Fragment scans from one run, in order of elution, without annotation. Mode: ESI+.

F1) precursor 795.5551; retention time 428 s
major, > 50 %: 795.554

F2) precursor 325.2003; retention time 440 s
major, > 50 %: 325.201
minor, ≤ 15 %: 109.100	121.100	269.136

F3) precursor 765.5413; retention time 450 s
major, > 50 %: 765.542
minor, ≤ 15 %: 311.259	763.511

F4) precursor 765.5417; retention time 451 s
major, > 50 %: 765.542
minor, ≤ 15 %: 311.258	337.103	451.264	762.509	763.472	763.550

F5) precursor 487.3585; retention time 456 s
major, > 50 %: 469.334	487.363
moderate, 15–50 %: 423.328	470.336
minor, ≤ 15 %: 285.188	353.289	381.317	424.331	427.322	441.339	471.337	485.338

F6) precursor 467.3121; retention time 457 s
major, > 50 %: 465.301
moderate, 15–50 %: 467.311
minor, ≤ 15 %: 464.309

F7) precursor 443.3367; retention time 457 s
major, > 50 %: 443.337
minor, ≤ 15 %: 69.070	95.085	107.084	109.102	111.080	131.085	133.102	135.119	137.134	159.117	161.097	161.131	185.135	191.105	207.172	211.147	285.178	329.253	389.173	425.308	441.322

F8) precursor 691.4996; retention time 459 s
major, > 50 %: 691.501
minor, ≤ 15 %: 125.096	161.132	337.106	365.138	395.373	396.371	631.422	632.436	665.404	688.418	688.469	689.415	689.464

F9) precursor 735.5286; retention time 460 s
major, > 50 %: 735.529
minor, ≤ 15 %: 337.106	395.368	615.427	616.433	691.358	732.493	733.451	733.517

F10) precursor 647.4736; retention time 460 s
major, > 50 %: 647.475
minor, ≤ 15 %: 97.100	321.243	337.103	527.395	567.396	644.435	645.400	645.453

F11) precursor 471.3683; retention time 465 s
major, > 50 %: 471.368
moderate, 15–50 %: 453.339
minor, ≤ 15 %: 81.069	95.084	109.100	121.099	123.115	137.133	143.069	145.100	161.098	163.112	169.099	191.181	229.158	230.164	233.154	247.166	257.189	259.205	261.113	261.186	269.227	297.185	333.198	366.292	367.307	383.332	384.340	425.344	426.346	435.324	454.342	455.343	468.341	469.359

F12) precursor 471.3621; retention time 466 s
major, > 50 %: 471.368
moderate, 15–50 %: 453.338
minor, ≤ 15 %: 95.084	121.101	135.115	177.127	229.158	259.206	339.271	366.293	367.304	383.333	384.337	407.335	425.345	426.349	427.351	435.329	454.344	455.345	469.341

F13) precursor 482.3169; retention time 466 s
major, > 50 %: 482.315
moderate, 15–50 %: 375.172
minor, ≤ 15 %: 263.046	319.120	415.330	427.341	441.225	479.292	479.328

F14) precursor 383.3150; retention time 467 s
major, > 50 %: 383.315
moderate, 15–50 %: 381.330
minor, ≤ 15 %: 81.070	111.036	127.032	129.045	145.043	163.108	308.297	364.329

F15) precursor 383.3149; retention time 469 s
major, > 50 %: 383.314
moderate, 15–50 %: 381.330
minor, ≤ 15 %: 111.036	127.032	129.047	363.312	365.305

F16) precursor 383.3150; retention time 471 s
major, > 50 %: 383.315
minor, ≤ 15 %: 127.034	129.045	147.118	177.129	363.320	365.299	381.276	381.331

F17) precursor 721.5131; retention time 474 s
major, > 50 %: 721.513
minor, ≤ 15 %: 337.101	380.246	718.494	719.467	719.498

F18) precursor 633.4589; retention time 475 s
major, > 50 %: 633.460
minor, ≤ 15 %: 631.424

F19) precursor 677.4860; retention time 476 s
major, > 50 %: 677.486
minor, ≤ 15 %: 249.152	337.102	338.110	365.137	366.144	674.460	675.464

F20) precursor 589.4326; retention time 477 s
major, > 50 %: 589.433
minor, ≤ 15 %: 317.173	393.350	411.360	587.393

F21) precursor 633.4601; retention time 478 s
major, > 50 %: 631.423	633.457
moderate, 15–50 %: 337.109
minor, ≤ 15 %: 321.244	333.172	335.219	336.229	338.107	630.431	631.925

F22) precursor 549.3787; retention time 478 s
major, > 50 %: 546.408	549.379
moderate, 15–50 %: 547.410
minor, ≤ 15 %: 515.337	547.373

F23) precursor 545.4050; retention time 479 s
major, > 50 %: 545.405
minor, ≤ 15 %: 543.381

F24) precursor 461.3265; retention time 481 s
major, > 50 %: 458.356	461.326
moderate, 15–50 %: 459.360
minor, ≤ 15 %: 107.083	135.114	145.101	147.117	150.139	155.068	159.115	173.131	191.142	245.152	399.329	417.338	422.350	458.292	459.311

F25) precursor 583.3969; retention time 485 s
major, > 50 %: 583.393
minor, ≤ 15 %: 177.128	404.891	483.361	519.311	581.412

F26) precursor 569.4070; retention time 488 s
major, > 50 %: 569.407
minor, ≤ 15 %: 311.296	368.358	566.375	567.312	567.382

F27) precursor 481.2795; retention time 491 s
major, > 50 %: 481.276
moderate, 15–50 %: 425.213	479.344
minor, ≤ 15 %: 421.309	426.227	443.316	463.327

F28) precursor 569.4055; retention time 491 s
major, > 50 %: 569.406
minor, ≤ 15 %: 337.105	566.414	566.894	567.368

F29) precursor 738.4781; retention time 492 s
major, > 50 %: 738.477
moderate, 15–50 %: 735.526
minor, ≤ 15 %: 133.085	154.087	283.265	337.107	510.421	528.432	529.434	556.459	557.474	574.467	601.315	735.379	735.464	736.531

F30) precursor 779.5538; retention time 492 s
major, > 50 %: 779.555
minor, ≤ 15 %: 337.108	365.142	451.321	746.986	776.522	776.567	777.530

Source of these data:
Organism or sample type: Homo sapiens
Instrument: maXis
This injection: method: C18 RP-UHPLC, positive, Bruker maXis Impact; material: rectal swab; treatment: after probiotic supplement; clinical group: pregnant
Data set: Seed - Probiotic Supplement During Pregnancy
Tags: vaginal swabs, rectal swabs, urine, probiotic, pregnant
